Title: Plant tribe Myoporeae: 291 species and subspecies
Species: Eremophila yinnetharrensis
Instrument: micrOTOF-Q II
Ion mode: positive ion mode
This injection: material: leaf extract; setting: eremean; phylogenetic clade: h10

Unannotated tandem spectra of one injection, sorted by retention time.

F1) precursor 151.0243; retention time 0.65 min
66.019(0.315)
67.019(0.032)
68.014(0.057)
68.982(1.000)
69.981(0.142)
70.979(0.077)
82.014(0.217)
83.015(0.031)
86.995(0.198)
87.992(0.027)
88.991(0.024)
96.986(0.087)
110.009(0.595)
111.010(0.043)
112.002(0.038)
128.020(0.230)
129.018(0.027)
146.032(0.038)

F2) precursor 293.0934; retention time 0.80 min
93.011(0.034)
98.975(0.048)
99.040(0.054)
102.014(0.038)
111.020(0.093)
116.024(0.036)
119.019(0.044)
120.028(0.102)
123.021(0.035)
125.016(0.047)
128.984(0.060)
132.026(0.040)
139.032(0.064)
140.030(0.047)
141.030(0.065)
147.029(0.070)
148.034(0.045)
156.038(0.236)
161.015(0.052)
162.040(0.101)
163.048(0.038)
165.042(0.047)
171.040(0.255)
175.046(0.055)
184.048(0.094)
193.056(0.199)
202.060(1.000)
221.032(0.102)

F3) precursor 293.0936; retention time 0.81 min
102.013(0.055)
110.011(0.051)
111.018(0.125)
117.022(0.087)
120.026(0.108)
125.016(0.087)
126.045(0.046)
129.028(0.092)
132.024(0.049)
134.018(0.049)
138.059(0.041)
141.035(0.089)
147.031(0.133)
148.036(0.061)
150.030(0.076)
153.027(0.041)
154.044(0.051)
156.037(0.215)
158.995(0.051)
162.041(0.068)
171.043(0.090)
175.047(0.048)
184.048(0.041)
193.055(0.244)
194.061(0.049)
202.061(1.000)
203.023(0.054)
221.030(0.083)

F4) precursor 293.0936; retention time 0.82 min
80.000(0.033)
98.972(0.042)
102.018(0.044)
104.024(0.043)
108.014(0.037)
110.010(0.038)
111.019(0.140)
120.023(0.102)
129.033(0.093)
132.027(0.079)
134.024(0.039)
138.033(0.049)
139.036(0.060)
139.111(0.042)
141.027(0.065)
147.032(0.123)
156.033(0.229)
157.049(0.034)
162.036(0.066)
163.046(0.039)
165.040(0.049)
171.041(0.228)
175.042(0.055)
184.047(0.118)
186.007(0.034)
193.054(0.224)
202.060(1.000)
203.022(0.050)

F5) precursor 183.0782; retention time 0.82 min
61.029(0.044)
69.033(1.000)
70.038(0.051)
71.046(0.065)
73.028(0.151)
81.036(0.043)
83.051(0.244)
85.029(0.278)
86.047(0.039)
87.047(0.071)
95.061(0.093)
99.043(0.102)
103.034(0.046)
104.109(0.035)
110.070(0.045)
111.046(0.041)
139.054(0.037)

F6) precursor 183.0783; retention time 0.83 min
61.028(0.054)
69.033(1.000)
70.039(0.045)
71.045(0.062)
71.063(0.041)
73.029(0.097)
81.030(0.108)
83.050(0.243)
85.027(0.333)
87.042(0.057)
91.052(0.048)
95.053(0.035)
99.046(0.110)
110.070(0.099)
111.044(0.102)
119.050(0.070)
123.047(0.041)
123.101(0.030)
129.051(0.030)
130.063(0.032)
136.077(0.045)
155.017(0.031)

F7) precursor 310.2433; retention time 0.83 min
70.064(0.175)
72.080(0.309)
79.054(0.110)
84.080(0.158)
91.056(0.060)
97.065(0.071)
98.097(0.088)
100.076(1.000)
101.078(0.123)
105.072(0.055)
107.085(0.183)
110.097(0.352)
112.112(0.083)
120.082(0.110)
123.084(0.057)
124.112(0.117)
155.117(0.209)
169.135(0.071)
171.152(0.365)
176.143(0.396)
177.142(0.066)
194.154(0.370)
195.158(0.077)
196.170(0.617)
204.140(0.131)
222.149(0.156)
224.165(0.116)
310.246(0.058)

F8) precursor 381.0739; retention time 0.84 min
85.028(0.052)
165.067(0.054)
180.046(0.045)
190.039(0.040)
193.061(0.051)
194.066(0.127)
198.058(0.079)
199.095(0.049)
202.061(1.000)
203.065(0.042)
207.057(0.040)
209.065(0.065)
218.079(0.049)
255.010(0.044)
289.087(0.048)
293.096(0.134)
319.999(0.044)

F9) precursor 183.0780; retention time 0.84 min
61.030(0.084)
65.037(0.034)
69.034(1.000)
70.035(0.040)
71.051(0.039)
73.029(0.088)
81.032(0.045)
83.049(0.350)
85.028(0.326)
86.064(0.042)
86.097(0.038)
87.046(0.097)
91.053(0.245)
95.052(0.079)
98.984(0.063)
99.046(0.152)
111.048(0.062)
119.051(0.105)
123.044(0.146)
136.075(0.160)

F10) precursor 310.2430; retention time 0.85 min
67.056(0.056)
70.064(0.189)
72.080(0.208)
79.053(0.080)
84.081(0.147)
97.063(0.072)
98.096(0.145)
100.076(1.000)
105.071(0.119)
107.086(0.117)
110.098(0.271)
111.102(0.073)
120.079(0.105)
123.082(0.081)
124.114(0.135)
154.085(0.063)
155.120(0.109)
169.133(0.081)
171.151(0.358)
172.163(0.083)
176.145(0.260)
177.147(0.047)
194.153(0.363)
196.170(0.509)
204.140(0.066)
222.151(0.099)
224.167(0.094)
293.219(0.079)

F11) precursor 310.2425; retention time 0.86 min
67.054(0.071)
70.065(0.141)
72.080(0.253)
79.055(0.114)
84.081(0.129)
95.086(0.071)
97.066(0.087)
98.098(0.180)
100.075(1.000)
101.081(0.077)
105.070(0.142)
107.086(0.146)
110.097(0.357)
112.110(0.091)
120.079(0.101)
123.084(0.115)
124.114(0.150)
136.112(0.100)
147.080(0.078)
155.121(0.107)
169.135(0.089)
171.148(0.273)
172.156(0.075)
176.144(0.371)
194.153(0.385)
195.159(0.070)
196.169(0.492)
292.242(0.071)

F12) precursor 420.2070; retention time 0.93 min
83.055(0.037)
85.045(0.042)
95.063(0.054)
110.073(0.346)
111.079(0.054)
125.065(0.051)
128.141(0.036)
137.060(0.138)
139.039(0.032)
144.081(0.044)
152.115(0.036)
156.077(1.000)
157.082(0.141)
159.039(0.032)
163.079(0.044)
167.070(0.085)
188.068(0.104)
205.096(0.056)
209.075(0.033)
238.110(0.032)
288.087(0.037)
359.126(0.047)
364.192(0.033)
375.229(0.040)
385.134(0.035)

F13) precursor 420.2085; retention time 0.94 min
83.051(0.036)
105.068(0.036)
110.071(0.287)
123.040(0.030)
127.041(0.038)
137.066(0.106)
152.117(0.036)
156.076(1.000)
157.084(0.066)
167.069(0.035)
167.097(0.031)
179.061(0.060)
188.072(0.116)
205.099(0.079)
210.108(0.039)
261.083(0.040)
276.205(0.027)
294.122(0.028)
374.292(0.029)
418.194(0.029)

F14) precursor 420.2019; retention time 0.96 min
83.059(0.106)
102.061(0.060)
110.070(0.483)
137.061(0.161)
151.039(0.063)
155.041(0.074)
156.077(1.000)
157.079(0.099)
188.072(0.115)
196.122(0.055)
205.103(0.095)
347.119(0.070)
374.203(0.055)
402.172(0.074)

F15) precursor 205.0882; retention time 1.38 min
91.051(0.064)
93.063(0.061)
115.056(0.068)
117.065(0.100)
118.065(1.000)
119.066(0.054)
130.069(0.114)
132.082(0.224)
142.071(0.088)
143.074(0.345)
144.081(0.380)
145.077(0.059)
146.061(0.775)
147.063(0.093)
159.089(0.144)
170.061(0.215)

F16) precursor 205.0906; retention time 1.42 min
91.052(0.076)
115.054(0.095)
117.066(0.119)
118.066(0.677)
119.072(0.038)
130.067(0.086)
132.084(0.133)
142.068(0.131)
143.073(0.238)
144.083(0.268)
145.083(0.096)
146.060(1.000)
147.067(0.075)
155.062(0.043)
159.094(0.178)
170.066(0.150)
188.066(0.146)

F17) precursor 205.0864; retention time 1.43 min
74.022(0.034)
105.067(0.074)
115.054(0.117)
117.058(0.084)
117.096(0.036)
118.065(0.864)
119.068(0.107)
130.070(0.066)
131.068(0.034)
132.080(0.204)
133.089(0.076)
142.065(0.246)
143.075(0.303)
144.082(0.370)
145.083(0.044)
146.061(1.000)
147.064(0.125)
155.060(0.044)
159.091(0.193)
160.111(0.042)
170.061(0.121)
188.070(0.102)

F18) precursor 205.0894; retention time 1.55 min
74.022(0.033)
91.054(0.091)
115.055(0.110)
117.067(0.101)
118.065(0.891)
119.070(0.057)
130.065(0.096)
131.071(0.034)
132.082(0.243)
133.083(0.024)
142.066(0.165)
143.073(0.193)
144.080(0.356)
145.081(0.044)
146.060(1.000)
147.064(0.114)
155.060(0.021)
159.091(0.139)
160.093(0.022)
170.061(0.143)
171.060(0.036)
188.074(0.076)

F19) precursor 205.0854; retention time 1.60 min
74.023(0.046)
91.056(0.090)
115.053(0.120)
117.068(0.100)
118.065(0.908)
119.068(0.054)
130.065(0.089)
132.082(0.248)
133.080(0.030)
142.065(0.119)
143.073(0.272)
144.081(0.368)
145.080(0.039)
146.060(1.000)
147.064(0.107)
159.092(0.201)
160.079(0.023)
170.060(0.151)
188.076(0.110)

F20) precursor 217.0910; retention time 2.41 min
74.023(0.153)
143.066(0.045)
144.080(1.000)
145.088(0.102)
171.119(0.047)

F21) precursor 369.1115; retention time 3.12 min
84.048(0.029)
117.034(0.042)
145.028(0.236)
146.033(0.024)
160.097(0.021)
163.069(0.020)
177.055(1.000)
178.059(0.116)

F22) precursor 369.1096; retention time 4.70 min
85.028(0.030)
145.030(0.158)
145.075(0.053)
146.033(0.039)
149.061(0.044)
177.055(1.000)
178.059(0.120)
207.068(0.103)
256.084(0.036)

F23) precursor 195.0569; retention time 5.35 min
67.052(0.086)
68.996(0.157)
77.038(0.624)
79.056(0.470)
83.019(0.053)
83.040(0.059)
91.055(0.514)
93.070(0.697)
95.047(0.162)
97.028(0.053)
103.055(0.709)
104.060(0.149)
105.069(1.000)
106.074(0.078)
107.050(0.127)
107.084(0.056)
109.025(0.064)
110.035(0.063)
111.045(0.224)
121.031(0.134)
121.066(0.491)
122.067(0.102)
131.048(0.244)
132.061(0.063)
133.103(0.079)
145.022(0.067)
149.059(0.157)

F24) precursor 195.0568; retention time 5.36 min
65.039(0.091)
67.054(0.056)
68.997(0.065)
77.038(0.578)
78.044(0.053)
79.053(0.475)
83.010(0.130)
89.038(0.057)
91.054(0.414)
93.033(0.155)
93.071(0.531)
94.068(0.082)
95.011(0.109)
95.049(0.109)
95.087(0.060)
97.029(0.113)
103.054(0.707)
104.058(0.105)
105.070(1.000)
106.072(0.081)
107.047(0.086)
109.027(0.063)
111.042(0.225)
121.028(0.213)
121.065(0.359)
131.050(0.368)
132.053(0.065)
149.061(0.093)

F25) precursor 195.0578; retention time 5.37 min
65.040(0.150)
67.055(0.077)
68.995(0.126)
77.039(0.709)
78.042(0.089)
79.054(0.436)
81.034(0.091)
83.047(0.079)
90.043(0.077)
91.055(0.644)
93.034(0.084)
93.069(1.000)
95.013(0.124)
95.047(0.122)
97.030(0.318)
103.055(0.998)
104.057(0.128)
105.046(0.156)
105.069(0.815)
107.052(0.115)
109.028(0.078)
111.047(0.154)
121.029(0.193)
121.066(0.508)
131.046(0.302)
132.057(0.092)
133.097(0.104)
149.061(0.167)

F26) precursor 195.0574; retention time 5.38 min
67.055(0.061)
68.997(0.088)
69.034(0.059)
77.038(0.646)
79.054(0.481)
83.047(0.085)
91.055(0.588)
93.037(0.160)
93.069(0.616)
95.050(0.122)
95.087(0.098)
97.026(0.105)
103.055(1.000)
104.061(0.088)
105.042(0.110)
105.069(0.802)
107.048(0.160)
107.086(0.080)
109.028(0.133)
111.044(0.329)
117.037(0.066)
121.031(0.228)
121.065(0.441)
122.070(0.075)
131.049(0.344)
133.073(0.073)
139.040(0.079)
149.061(0.232)

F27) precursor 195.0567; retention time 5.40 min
67.054(0.088)
68.998(0.157)
77.038(0.488)
78.045(0.144)
79.054(0.430)
81.036(0.121)
83.008(0.077)
85.027(0.089)
91.054(0.448)
93.032(0.102)
93.071(0.596)
95.050(0.112)
97.027(0.166)
102.047(0.062)
103.053(0.952)
104.064(0.166)
105.042(0.075)
105.069(1.000)
107.051(0.135)
109.027(0.070)
111.043(0.216)
121.030(0.313)
121.064(0.538)
131.049(0.373)
132.055(0.092)
133.062(0.071)
149.058(0.215)
159.040(0.080)

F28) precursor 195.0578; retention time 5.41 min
67.055(0.178)
68.996(0.100)
77.039(0.767)
78.045(0.122)
79.056(0.536)
83.014(0.099)
85.031(0.082)
91.054(0.560)
92.059(0.093)
93.035(0.101)
93.069(0.958)
95.014(0.106)
95.049(0.172)
97.029(0.214)
103.055(0.975)
104.059(0.139)
105.042(0.074)
105.071(1.000)
106.077(0.097)
107.051(0.094)
108.060(0.077)
111.044(0.323)
121.031(0.328)
121.066(0.673)
131.050(0.398)
132.056(0.111)
139.038(0.117)
149.059(0.144)

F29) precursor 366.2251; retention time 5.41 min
83.049(1.000)
84.051(0.076)
97.068(0.179)
107.087(0.059)
155.032(0.077)
195.077(0.057)
207.064(0.051)
217.119(0.076)
225.114(0.327)
226.072(0.052)
251.109(0.066)
307.155(0.333)
308.159(0.062)
308.243(0.060)
366.225(0.252)

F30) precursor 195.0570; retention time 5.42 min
65.040(0.089)
67.053(0.125)
68.999(0.104)
77.038(0.508)
78.044(0.099)
79.055(0.464)
81.032(0.086)
83.053(0.058)
89.038(0.117)
91.054(0.529)
93.070(0.679)
95.051(0.056)
97.028(0.121)
103.054(1.000)
104.060(0.102)
105.040(0.083)
105.070(0.728)
106.072(0.086)
107.052(0.052)
111.046(0.192)
113.035(0.061)
121.032(0.262)
121.065(0.719)
131.049(0.381)
132.054(0.084)
133.095(0.056)
139.038(0.052)
149.060(0.143)

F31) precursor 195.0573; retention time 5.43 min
65.038(0.193)
67.052(0.150)
68.997(0.158)
69.030(0.100)
77.039(0.705)
79.053(0.621)
83.050(0.135)
85.024(0.083)
89.039(0.076)
91.055(1.000)
93.033(0.179)
93.069(0.949)
95.011(0.074)
95.048(0.089)
97.031(0.115)
103.055(0.969)
104.059(0.225)
105.073(0.909)
107.047(0.109)
111.046(0.274)
117.034(0.078)
121.029(0.206)
121.065(0.463)
131.049(0.349)
132.053(0.094)
135.048(0.087)
139.048(0.121)
149.059(0.219)

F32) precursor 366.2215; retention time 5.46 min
69.055(0.026)
83.048(1.000)
84.051(0.074)
85.027(0.034)
97.064(0.045)
104.105(0.044)
127.036(0.035)
127.076(0.056)
135.118(0.027)
155.035(0.053)
177.054(0.023)
196.063(0.025)
216.982(0.023)
225.111(0.202)
226.112(0.041)
245.118(0.024)
289.138(0.040)
291.941(0.021)
307.151(0.246)
308.157(0.057)

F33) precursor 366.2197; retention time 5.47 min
83.049(1.000)
84.052(0.022)
127.074(0.042)
145.041(0.026)
155.033(0.049)
207.067(0.029)
211.114(0.023)
225.110(0.233)
226.120(0.037)
307.155(0.156)
308.154(0.036)

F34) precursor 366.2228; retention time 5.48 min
83.049(1.000)
84.053(0.074)
127.038(0.023)
127.074(0.042)
155.033(0.041)
207.065(0.025)
209.087(0.022)
225.111(0.234)
226.113(0.062)
307.148(0.162)
307.216(0.041)
308.151(0.060)

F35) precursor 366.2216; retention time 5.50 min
83.049(1.000)
84.052(0.050)
127.074(0.067)
155.031(0.050)
163.076(0.027)
183.038(0.021)
225.114(0.217)
227.150(0.022)
251.113(0.027)
289.144(0.027)
307.153(0.202)
308.157(0.054)

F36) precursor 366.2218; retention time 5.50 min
83.050(1.000)
84.056(0.051)
127.078(0.032)
129.058(0.028)
155.036(0.045)
225.111(0.228)
226.114(0.052)
307.152(0.170)
308.159(0.030)

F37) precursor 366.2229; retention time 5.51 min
83.049(1.000)
84.053(0.044)
127.075(0.045)
155.034(0.024)
225.112(0.254)
226.116(0.041)
289.139(0.021)
307.156(0.149)
308.165(0.039)
308.220(0.036)
366.226(0.272)

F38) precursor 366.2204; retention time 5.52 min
83.049(1.000)
84.052(0.049)
127.075(0.047)
129.050(0.024)
155.036(0.020)
161.095(0.047)
225.114(0.234)
226.118(0.034)
245.112(0.021)
289.144(0.021)
307.155(0.141)
308.162(0.041)

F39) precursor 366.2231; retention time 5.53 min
83.049(1.000)
84.052(0.097)
127.075(0.027)
155.034(0.057)
225.110(0.233)
226.115(0.038)
307.157(0.196)
308.152(0.041)
366.226(0.222)

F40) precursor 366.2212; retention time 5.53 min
83.049(1.000)
84.051(0.067)
127.076(0.046)
129.052(0.021)
155.035(0.030)
163.077(0.022)
225.112(0.211)
226.118(0.027)
307.154(0.182)
308.156(0.069)

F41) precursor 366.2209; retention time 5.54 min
83.049(1.000)
84.055(0.052)
127.073(0.043)
155.034(0.032)
175.043(0.020)
179.108(0.022)
207.075(0.023)
225.113(0.222)
226.118(0.030)
307.153(0.228)
308.159(0.071)
309.157(0.020)

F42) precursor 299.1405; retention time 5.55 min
59.051(0.070)
83.016(0.110)
83.049(1.000)
84.049(0.059)
93.028(0.048)
93.068(0.082)
95.051(0.099)
97.027(0.049)
97.063(0.236)
105.073(0.052)
109.063(0.111)
111.013(0.059)
113.060(0.063)
123.049(0.053)
123.076(0.076)
125.107(0.046)
133.067(0.148)
135.080(0.143)
137.060(0.054)
151.076(0.210)
153.092(0.485)
161.061(0.337)
163.076(0.064)
177.092(0.056)
179.071(0.235)
181.090(0.082)
189.046(0.053)
207.068(0.072)

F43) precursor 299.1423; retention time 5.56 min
59.050(0.155)
83.012(0.172)
83.050(1.000)
84.051(0.075)
85.053(0.073)
93.071(0.112)
95.050(0.142)
101.022(0.096)
105.075(0.115)
107.085(0.131)
113.059(0.098)
119.083(0.094)
123.045(0.092)
123.077(0.088)
133.064(0.168)
135.080(0.172)
137.059(0.074)
151.076(0.388)
152.082(0.081)
153.092(0.549)
154.090(0.075)
161.062(0.277)
161.096(0.083)
163.074(0.117)
179.068(0.433)
181.086(0.238)
189.052(0.074)
207.079(0.098)

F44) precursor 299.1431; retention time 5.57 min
59.050(0.142)
79.053(0.151)
83.012(0.114)
83.049(1.000)
85.030(0.080)
95.050(0.143)
97.029(0.074)
97.066(0.139)
99.040(0.067)
105.071(0.090)
107.086(0.183)
109.069(0.152)
111.008(0.171)
123.042(0.168)
123.086(0.076)
133.066(0.163)
135.080(0.139)
137.060(0.136)
151.076(0.309)
152.079(0.085)
153.093(0.469)
161.060(0.313)
163.078(0.090)
165.051(0.087)
177.091(0.108)
179.071(0.553)
181.090(0.085)
197.077(0.118)

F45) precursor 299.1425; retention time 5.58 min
67.055(0.078)
81.067(0.076)
83.011(0.103)
83.049(1.000)
91.058(0.050)
95.047(0.063)
97.025(0.071)
97.062(0.055)
99.041(0.076)
101.024(0.070)
105.071(0.111)
107.086(0.169)
111.007(0.120)
123.040(0.089)
123.079(0.109)
133.069(0.082)
135.085(0.114)
137.060(0.208)
151.076(0.424)
153.092(0.541)
154.092(0.075)
161.063(0.312)
163.074(0.122)
163.108(0.064)
177.094(0.073)
179.071(0.280)
181.085(0.091)
189.054(0.096)

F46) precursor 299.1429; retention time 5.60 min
59.051(0.158)
83.015(0.120)
83.048(1.000)
84.054(0.137)
91.053(0.099)
95.048(0.138)
101.022(0.170)
105.073(0.103)
107.086(0.098)
109.062(0.084)
111.009(0.161)
112.088(0.068)
117.068(0.074)
123.041(0.121)
123.083(0.113)
133.066(0.105)
135.085(0.168)
137.057(0.086)
151.075(0.343)
152.078(0.073)
153.092(0.786)
161.059(0.540)
163.072(0.108)
179.073(0.339)
180.077(0.069)
181.082(0.124)
197.094(0.084)
207.073(0.066)

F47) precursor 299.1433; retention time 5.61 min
55.053(0.061)
79.056(0.066)
83.013(0.139)
83.049(1.000)
91.071(0.096)
93.070(0.134)
95.048(0.157)
95.087(0.097)
101.024(0.101)
111.010(0.132)
111.049(0.073)
123.041(0.132)
123.079(0.118)
125.096(0.068)
133.063(0.132)
135.080(0.117)
137.058(0.109)
151.077(0.232)
152.079(0.061)
153.091(0.645)
154.094(0.097)
161.058(0.350)
162.060(0.071)
163.084(0.082)
179.073(0.268)
180.074(0.082)
181.086(0.126)
189.057(0.067)

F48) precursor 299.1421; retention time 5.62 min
59.051(0.107)
67.054(0.066)
83.012(0.109)
83.049(1.000)
84.055(0.106)
93.068(0.070)
95.058(0.091)
99.057(0.073)
101.024(0.097)
105.069(0.146)
107.087(0.068)
109.068(0.131)
111.010(0.156)
123.082(0.094)
131.086(0.082)
133.066(0.189)
135.081(0.198)
137.063(0.105)
151.075(0.367)
153.090(0.493)
161.058(0.417)
162.071(0.073)
163.076(0.174)
177.094(0.074)
179.071(0.332)
181.087(0.189)
190.081(0.072)
197.090(0.089)

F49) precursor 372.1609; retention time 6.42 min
83.047(0.061)
105.065(0.058)
123.050(0.083)
125.094(0.069)
133.067(0.296)
133.112(0.091)
139.071(0.126)
149.061(0.062)
161.065(0.082)
161.141(0.055)
175.041(0.099)
179.096(0.070)
183.108(0.054)
189.062(0.087)
191.066(0.100)
191.104(0.066)
205.051(1.000)
206.050(0.190)
219.066(0.426)
220.066(0.106)
231.095(0.109)
277.100(0.171)
279.093(0.078)

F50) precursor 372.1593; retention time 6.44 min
107.045(0.051)
111.044(0.056)
115.076(0.049)
121.072(0.049)
133.063(0.249)
149.061(0.107)
162.085(0.059)
167.074(0.075)
173.060(0.084)
177.056(0.056)
178.064(0.057)
179.061(0.100)
183.045(0.052)
185.091(0.059)
191.069(0.078)
197.096(0.057)
205.049(1.000)
206.056(0.211)
207.074(0.070)
209.081(0.051)
219.064(0.450)
220.074(0.056)
231.094(0.047)
259.097(0.051)
275.234(0.048)
279.093(0.118)
280.080(0.060)
281.110(0.056)

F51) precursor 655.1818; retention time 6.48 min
71.048(0.044)
129.056(0.098)
147.068(0.101)
347.075(1.000)
348.078(0.201)
348.171(0.027)
349.081(0.039)
509.142(0.028)
509.268(0.029)
616.551(0.029)
